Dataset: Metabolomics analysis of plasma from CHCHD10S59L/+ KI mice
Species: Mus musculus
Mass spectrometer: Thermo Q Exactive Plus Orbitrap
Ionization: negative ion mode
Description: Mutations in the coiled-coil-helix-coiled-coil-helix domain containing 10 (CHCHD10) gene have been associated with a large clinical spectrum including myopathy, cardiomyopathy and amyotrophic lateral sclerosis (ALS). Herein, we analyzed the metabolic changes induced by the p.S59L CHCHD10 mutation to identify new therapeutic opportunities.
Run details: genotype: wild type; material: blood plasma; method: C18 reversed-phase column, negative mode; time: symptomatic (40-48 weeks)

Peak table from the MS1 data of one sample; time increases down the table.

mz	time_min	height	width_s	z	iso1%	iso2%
118.926	5.29	2.6e5	1	-	-	-
117.918	5.30	1.8e5	14	-	-	-
352.065	5.31	2.3e5	3	-	-	-
118.926	5.32	2.9e5	3	-	-	-
194.045	5.34	6.7e5	3	1	10	-
118.926	5.37	2.5e5	2	-	-	-
118.926	5.40	2.6e5	1	-	-	-
301.057	5.40	3.7e5	3	-	-	-
213.004	5.43	2.4e5	5	-	-	-
118.926	5.44	2.8e5	4	-	-	-
261.979	5.45	2.7e5	11	1	10	-
185.042	5.45	2.5e5	7	-	-	-
230.103	5.47	2.0e5	4	1	15	-
118.926	5.49	2.8e5	2	-	-	-
118.926	5.54	2.8e5	5	-	-	-
99.925	5.58	6.3e5	61	-	-	-
414.097	5.59	4.0e5	2	1	19	27
118.926	5.60	2.5e5	2	-	-	-
125.023	5.60	2.4e5	5	-	-	-
118.926	5.62	2.6e5	4	-	-	-
195.077	5.64	2.1e5	5	1	13	-
203.092	5.65	1.7e5	4	1	15	-
184.061	5.66	4.7e5	4	-	-	-
151.039	5.68	1.7e5	4	-	-	-
118.926	5.70	2.7e5	2	-	-	-
176.038	5.71	6.4e5	5	-	-	-
118.926	5.73	2.6e5	2	-	-	-
202.018	5.73	2.0e5	4	-	-	-
118.926	5.74	2.8e5	3	-	-	-
411.124	5.75	1.7e5	3	1	23	-
117.918	5.76	2.0e5	20	-	-	-
61.987	5.78	2.9e5	172	-	-	-
200.092	5.78	2.6e5	3	1	9	-
118.926	5.79	2.8e5	1	-	-	-
109.065	5.80	6.7e5	3	1	8	-
153.055	5.80	5.0e5	3	1	8	-
171.066	5.80	3.9e5	3	1	11	-
212.054	5.81	2.3e5	4	-	-	-
365.136	5.83	2.7e5	4	-	-	-
145.069	5.84	2.2e5	2	-	-	-
118.926	5.85	2.6e5	1	-	-	-
118.926	5.87	2.8e5	5	-	-	-
189.076	5.87	3.3e5	3	1	10	-
297.157	5.89	1.8e5	3	1	19	-
146.960	5.93	3.0e5	126	-	-	-
168.066	5.93	2.4e5	5	1	12	-
164.035	5.96	4.4e5	9	1	9	-
118.926	5.96	2.8e5	5	-	-	-
137.023	5.97	6.2e5	4	1	10	-
187.061	6.02	3.2e5	5	1	8	-
175.097	6.03	2.9e5	3	1	10	-
328.163	6.03	5.0e5	3	1	14	-
249.038	6.03	2.0e5	4	1	15	-
136.871	6.04	3.0e5	75	-	-	-
119.034	6.04	3.8e5	17	-	-	-
90.932	6.04	2.2e5	257	-	-	-
114.933	6.05	5.1e5	239	-	-	-
118.926	6.05	2.9e5	3	-	-	-
202.108	6.06	2.3e5	3	-	-	-
173.081	6.07	1.6e5	6	-	-	-
118.926	6.09	2.8e5	3	-	-	-
119.034	6.10	3.3e5	29	-	-	-
231.932	6.13	3.6e5	391	-	-	-
118.926	6.18	3.0e5	4	-	-	-
118.926	6.23	2.9e5	3	-	-	-
146.053	6.24	4.1e5	49	-	-	-
168.066	6.24	3.1e5	4	1	9	-
131.070	6.26	3.7e5	4	1	7	-
136.871	6.26	3.5e5	94	-	-	-
289.974	6.26	3.0e5	59	-	-	-
117.918	6.26	2.2e5	33	-	-	-
259.130	6.26	5.5e5	3	-	-	-
101.060	6.26	4.6e5	61	-	-	-
207.114	6.26	2.4e5	4	-	-	-
202.108	6.28	6.7e5	3	1	13	-
156.066	6.29	2.5e5	4	-	-	-
167.032	6.30	8.5e5	51	-	-	-
229.003	6.31	1.8e5	47	-	-	-
118.926	6.31	2.9e5	6	-	-	-
158.081	6.34	2.1e5	5	1	11	-
117.918	6.36	2.4e5	3	-	-	-
224.129	6.37	2.4e5	3	-	-	-
118.926	6.38	2.6e5	2	-	-	-
118.926	6.42	2.8e5	6	-	-	-
117.918	6.43	2.4e5	4	-	-	-
169.013	6.44	4.5e5	3	1	9	-
185.045	6.45	1.7e5	4	-	-	-
190.054	6.45	3.0e5	4	1	10	-
281.112	6.49	1.8e5	3	-	-	-
118.926	6.50	2.5e5	2	-	-	-
222.077	6.51	8.1e5	3	1	12	-
285.182	6.52	3.9e5	3	1	15	-
118.926	6.52	2.9e5	4	-	-	-
134.874	6.55	2.7e5	168	-	-	-
144.923	6.59	8.6e5	149	-	-	-
118.926	6.59	2.6e5	1	-	-	-
146.960	6.59	3.0e5	27	-	-	-
174.022	6.61	8.9e5	6	-	-	-
118.926	6.63	2.6e5	3	-	-	-
232.119	6.66	1.6e5	9	1	13	-
219.087	6.67	6.2e5	27	-	-	-
118.926	6.69	2.8e5	3	-	-	-
207.066	6.71	1.9e5	2	1	11	-
189.076	6.71	1.8e5	43	-	-	-
118.926	6.72	2.8e5	1	-	-	-
202.108	6.74	8.8e5	5	1	12	-
118.926	6.75	2.7e5	2	-	-	-
328.163	6.76	3.6e5	3	1	15	-
321.150	6.76	4.7e5	3	1	15	-
182.045	6.77	7.4e5	3	1	9	-
139.039	6.77	6.9e5	26	-	-	-
122.024	6.77	1.9e5	6	-	-	-
250.034	6.77	4.6e5	3	-	-	-
123.031	6.77	3.1e5	2	-	-	-
314.209	6.77	2.9e5	3	1	15	-
299.141	6.79	1.7e5	3	-	-	-
118.926	6.80	2.9e5	8	-	-	-
127.039	6.85	5.6e5	4	1	7	-
83.049	6.85	1.7e5	4	-	-	-
137.023	6.89	2.0e5	8	-	-	-
226.108	6.90	5.4e5	5	1	12	-
61.987	6.90	3.5e5	75	-	-	-
146.960	6.90	3.2e5	17	-	-	-
312.107	6.90	1.6e5	5	-	-	-
144.923	6.91	7.8e5	3	-	-	-
279.102	6.91	2.2e5	4	1	16	-
119.034	6.92	3.5e5	33	-	-	-
251.114	6.92	2.8e5	7	-	-	-
293.115	6.94	9.6e5	4	1	16	-
118.926	6.95	2.7e5	4	-	-	-
145.076	6.98	2.8e5	5	-	-	-
143.070	6.98	4.6e5	3	1	9	-
118.926	7.00	2.9e5	3	-	-	-
158.081	7.01	7.3e5	4	1	9	-
118.926	7.03	2.9e5	3	-	-	-
109.028	7.03	3.7e5	11	-	-	-
146.960	7.04	3.3e5	10	-	-	-
311.125	7.06	2.3e5	3	1	22	-
118.926	7.08	2.7e5	2	-	-	-
425.103	7.08	3.5e5	3	1	22	-
314.026	7.10	2.0e5	4	1	13	-
61.987	7.11	3.2e5	3	-	-	-
368.979	7.11	2.4e5	3	1	14	-
308.009	7.11	3.5e5	4	1	13	-
118.926	7.11	2.8e5	6	-	-	-
379.092	7.11	2.2e5	3	-	-	-
236.010	7.12	3.7e5	4	1	14	-
277.977	7.12	2.6e5	4	1	14	24
355.000	7.12	1.9e5	4	1	13	-
340.984	7.12	1.9e5	4	-	-	-
322.974	7.12	1.7e5	4	-	-	-
327.167	7.12	7.0e5	3	1	15	-
201.096	7.13	2.3e5	9	-	-	-
268.081	7.13	1.6e5	8	-	-	-
122.893	7.14	4.1e5	89	-	-	-
234.077	7.15	4.8e5	3	1	14	-
119.034	7.15	3.4e5	11	-	-	-
261.008	7.19	3.6e5	6	-	-	-
243.172	7.19	2.4e5	3	1	12	-
178.977	7.19	1.9e5	262	-	-	-
146.960	7.19	3.4e5	1	-	-	-
220.061	7.20	1.7e5	4	-	-	-
146.960	7.21	3.4e5	1	-	-	-
118.926	7.21	3.1e5	4	-	-	-
226.108	7.25	4.0e5	6	1	15	-
146.960	7.25	3.1e5	3	-	-	-
273.146	7.28	2.3e5	3	-	-	-
314.173	7.29	3.4e5	3	-	-	-
201.076	7.29	5.0e5	10	1	10	-
363.026	7.30	3.0e5	3	1	16	-
111.080	7.30	2.7e5	3	-	-	-
272.024	7.30	2.0e5	3	-	-	-
308.073	7.30	1.8e5	3	-	-	-
302.056	7.30	2.2e5	3	-	-	-
230.057	7.30	1.6e5	3	-	-	-
203.092	7.31	4.0e5	4	1	12	-
118.926	7.31	2.8e5	4	-	-	-
117.918	7.31	2.7e5	52	-	-	-
317.021	7.31	2.2e5	4	-	-	-
180.033	7.31	6.6e5	7	-	-	-
132.867	7.33	3.9e5	126	-	-	-
96.968	7.33	3.8e5	12	-	-	-
118.926	7.33	2.8e5	3	-	-	-
217.017	7.38	2.8e5	4	1	7	-
131.070	7.40	3.8e5	4	1	12	-
211.918	7.41	2.1e5	136	-	-	-
201.889	7.41	1.9e5	9	-	-	-
117.918	7.42	2.9e5	22	-	-	-
220.119	7.42	1.8e5	6	-	-	-
118.926	7.45	3.1e5	6	-	-	-
146.960	7.46	3.4e5	13	-	-	-
252.979	7.46	2.1e5	6	-	-	-
170.082	7.47	1.1e6	4	1	10	-
118.926	7.48	3.0e5	2	-	-	-
317.092	7.48	2.2e5	7	-	-	-
246.992	7.49	2.7e5	7	1	13	-
119.034	7.49	3.4e5	20	-	-	-
118.926	7.51	2.8e5	2	-	-	-
118.926	7.53	2.6e5	1	-	-	-
144.923	7.53	9.5e5	37	-	-	-
202.018	7.53	2.2e5	5	-	-	-
243.135	7.55	6.9e5	4	1	12	-
202.108	7.55	2.6e5	4	1	12	-
107.049	7.55	2.3e5	3	-	-	-
151.039	7.55	2.1e5	4	-	-	-
118.926	7.56	3.0e5	2	-	-	-
203.056	7.56	2.1e5	19	-	-	-
132.867	7.56	3.4e5	16	-	-	-
130.086	7.57	1.7e5	4	-	-	-
299.198	7.58	2.1e5	3	1	18	-
118.926	7.59	3.0e5	3	-	-	-
165.019	7.60	2.9e5	34	1	11	-
331.140	7.60	2.8e5	7	1	16	-
285.135	7.61	1.9e5	6	1	16	-
247.073	7.62	2.3e5	4	1	18	-
328.990	7.62	2.3e5	4	1	17	75
146.960	7.63	3.7e5	12	-	-	-
144.045	7.63	2.7e5	8	-	-	-
181.048	7.64	5.4e5	24	-	-	-
118.926	7.64	3.1e5	2	-	-	-
200.986	7.64	2.0e5	7	-	-	-
271.966	7.64	1.7e5	3	-	-	-
307.905	7.64	1.7e5	3	1	17	56
315.157	7.64	1.7e5	4	1	18	-
119.034	7.65	3.3e5	6	-	-	-
103.039	7.66	1.7e5	91	-	-	-
408.091	7.66	3.9e5	3	1	18	-
295.140	7.68	3.3e5	4	1	17	-
179.071	7.69	2.5e5	3	-	-	-
196.061	7.69	2.0e5	7	1	12	-
143.070	7.69	1.7e5	9	-	-	-
216.124	7.69	2.6e5	3	-	-	-
190.050	7.70	3.8e5	4	-	-	-
146.060	7.70	1.8e5	4	-	-	-
303.060	7.71	2.6e5	4	1	14	-
146.960	7.72	3.5e5	3	-	-	-
96.968	7.72	3.4e5	30	-	-	-
155.070	7.73	2.5e5	4	-	-	-
257.115	7.74	1.7e5	16	-	-	-
188.092	7.74	2.8e5	5	1	15	-
299.198	7.75	3.5e5	3	1	16	-
395.060	7.75	2.2e5	4	1	27	-
186.113	7.76	4.8e5	19	1	11	-
260.054	7.77	4.0e5	4	1	13	-
119.034	7.78	3.5e5	11	-	-	-
61.987	7.78	3.3e5	52	-	-	-
171.066	7.80	1.9e5	8	1	11	-
118.926	7.82	2.9e5	5	-	-	-
290.015	7.82	2.2e5	4	-	-	-
146.960	7.83	3.7e5	5	-	-	-
212.093	7.83	3.3e5	5	1	14	-
233.103	7.83	2.6e5	10	-	-	-
258.135	7.84	4.4e5	4	1	17	-
261.008	7.84	1.8e5	5	-	-	-
118.926	7.87	3.1e5	1	-	-	-
412.175	7.87	2.0e5	3	1	23	-
134.864	7.88	2.1e5	186	-	-	-
226.070	7.89	3.4e5	4	1	10	-
118.926	7.89	2.9e5	3	-	-	-
174.986	7.90	6.3e5	9	1	9	-
119.034	7.90	3.1e5	1	-	-	-
132.867	7.91	3.7e5	48	-	-	-
93.033	7.91	2.1e5	7	-	-	-
312.016	7.92	1.7e5	4	-	-	-
226.108	7.92	5.1e5	3	-	-	-
118.926	7.93	3.1e5	4	-	-	-
240.979	7.93	2.4e5	8	-	-	-
319.113	7.95	3.6e5	4	1	19	10
135.044	7.95	1.1e6	4	1	10	-
96.968	7.96	3.1e5	42	-	-	-
241.119	7.96	7.2e5	3	1	11	-
283.083	7.99	1.7e5	5	1	17	-
203.092	7.99	4.0e5	9	-	-	-
199.058	7.99	2.0e5	9	-	-	-
260.151	8.00	4.5e5	3	1	13	-
190.050	8.02	2.5e5	4	1	17	-
213.077	8.03	2.5e5	9	1	12	-
185.081	8.04	4.1e5	9	-	-	-
233.103	8.04	3.9e5	6	-	-	-
109.065	8.04	1.9e5	3	-	-	-
246.135	8.04	1.7e5	5	-	-	-
172.097	8.04	1.6e5	5	-	-	-
118.926	8.04	2.8e5	1	-	-	-
250.112	8.05	2.8e5	3	1	13	-
355.149	8.05	1.8e5	4	1	19	-
118.926	8.06	3.0e5	2	-	-	-
383.160	8.06	2.1e5	4	1	20	-
223.181	8.07	7.3e5	60	-	-	-
258.135	8.08	5.2e5	3	1	14	-
280.144	8.09	6.3e5	6	1	14	32
276.157	8.09	6.1e5	5	-	-	-
187.051	8.09	7.9e5	4	1	10	-
157.011	8.10	2.1e5	155	-	-	-
149.024	8.10	4.1e5	7	1	10	-
117.918	8.10	3.5e5	36	-	-	-
226.108	8.11	1.9e5	4	-	-	-
226.070	8.11	7.2e5	4	1	9	-
273.128	8.11	5.5e5	3	1	19	5
231.078	8.12	1.7e5	4	-	-	-
119.034	8.14	3.4e5	29	-	-	-
118.926	8.14	3.0e5	7	-	-	-
144.923	8.15	1.0e6	37	-	-	-
146.960	8.16	4.2e5	19	-	-	-
132.922	8.16	3.4e5	108	-	-	-
110.975	8.16	2.4e5	11	-	-	-
249.088	8.16	2.5e5	3	1	20	-
192.928	8.16	1.9e5	247	-	-	-
279.990	8.18	3.0e5	9	-	-	-
361.118	8.18	2.0e5	4	-	-	-
215.092	8.19	2.9e5	7	-	-	-
260.151	8.19	2.4e5	3	1	14	-
339.166	8.22	3.1e5	4	1	20	-
118.926	8.22	2.8e5	2	-	-	-
255.088	8.23	5.3e5	5	-	-	-
184.097	8.24	1.7e5	3	-	-	-
228.124	8.25	3.7e5	4	1	14	-
228.034	8.26	2.0e5	5	-	-	-
295.131	8.26	1.9e5	3	-	-	-
118.926	8.27	2.8e5	3	-	-	-
214.108	8.28	5.8e5	4	1	13	-
190.928	8.28	2.4e5	364	-	-	-
118.926	8.29	3.0e5	2	-	-	-
361.106	8.29	2.2e5	4	1	13	-
174.055	8.30	2.2e5	3	-	-	-
257.151	8.30	3.8e5	3	1	13	-
258.135	8.31	2.3e5	3	1	12	-
118.926	8.33	3.0e5	4	-	-	-
114.933	8.35	5.6e5	89	-	-	-
309.107	8.36	4.1e5	3	1	12	-
171.066	8.36	1.6e5	19	-	-	-
198.113	8.37	9.0e5	4	-	-	-
385.102	8.37	2.2e5	3	1	21	-
228.124	8.38	1.7e5	4	-	-	-
398.102	8.38	2.9e5	4	1	25	38
333.183	8.39	2.7e5	3	1	24	-
186.077	8.39	2.2e5	15	-	-	-
164.927	8.40	3.6e5	176	-	-	-
240.124	8.41	2.0e5	4	-	-	-
118.926	8.42	2.9e5	3	-	-	-
146.960	8.42	4.3e5	27	-	-	-
315.049	8.43	6.1e5	3	1	13	9
283.083	8.43	4.8e5	4	1	15	-
175.959	8.43	1.9e5	88	-	-	-
185.081	8.43	2.5e5	14	-	-	-
138.019	8.44	7.1e5	4	1	9	-
372.193	8.44	3.3e5	4	1	26	-
227.092	8.45	1.6e5	8	-	-	-
142.086	8.45	1.6e5	21	-	-	-
118.926	8.46	3.1e5	3	-	-	-
215.092	8.46	4.1e5	5	-	-	-
160.976	8.48	2.8e5	57	-	-	-
144.923	8.48	1.1e6	21	-	-	-
118.926	8.49	2.9e5	2	-	-	-
215.103	8.49	2.8e5	5	1	11	-
237.086	8.50	2.0e5	5	-	-	-
353.172	8.50	1.8e5	4	1	25	-
215.002	8.50	6.4e5	5	-	-	-
495.120	8.50	2.5e5	4	1	27	-
173.925	8.50	2.1e5	59	-	-	-
203.092	8.51	6.8e5	9	-	-	-
199.061	8.51	2.0e5	4	-	-	-
113.925	8.51	6.8e5	122	-	-	-
260.054	8.52	5.8e5	4	1	13	-
177.956	8.53	2.7e5	132	-	-	-
130.086	8.55	3.7e5	4	1	10	-
245.013	8.55	1.8e5	5	-	-	-
412.118	8.55	3.8e5	5	1	23	33
240.085	8.55	3.3e5	4	-	-	-
219.030	8.55	2.0e5	7	-	-	-
180.972	8.56	3.2e5	44	-	-	-
242.104	8.56	2.9e5	7	1	17	-
247.119	8.56	1.8e5	5	-	-	-
182.082	8.56	3.7e5	4	-	-	-
113.988	8.56	2.1e5	74	-	-	-
99.925	8.57	1.1e6	178	-	-	-
240.051	8.57	3.2e5	3	1	9	-
372.193	8.57	6.7e5	3	1	23	-
242.944	8.58	6.3e5	63	-	-	-
187.097	8.59	7.2e5	4	1	11	-
102.956	8.59	3.9e5	91	-	-	-
248.961	8.59	3.3e5	29	-	-	-
240.124	8.59	2.6e5	3	1	13	-
383.193	8.59	2.4e5	4	1	24	-
283.130	8.59	4.0e5	4	1	16	17
158.978	8.59	3.5e5	90	-	-	-
310.932	8.59	2.3e5	39	-	-	-
315.042	8.61	3.0e5	1	-	-	-
258.146	8.61	1.7e5	2	-	-	-
384.059	8.61	3.1e5	2	-	-	-
119.034	8.62	4.7e5	75	-	-	-
165.055	8.63	5.7e5	9	-	-	-
257.151	8.63	3.8e5	3	-	-	-
246.069	8.63	1.1e6	5	-	-	-
188.035	8.63	1.1e6	4	-	-	-
518.157	8.63	1.0e6	4	1	22	-
613.267	8.63	1.0e6	3	1	51	-
226.108	8.63	5.4e5	3	-	-	-
666.291	8.63	5.3e5	4	-	-	-
186.444	8.63	4.2e5	4	-	-	-
582.326	8.63	4.0e5	3	-	-	-
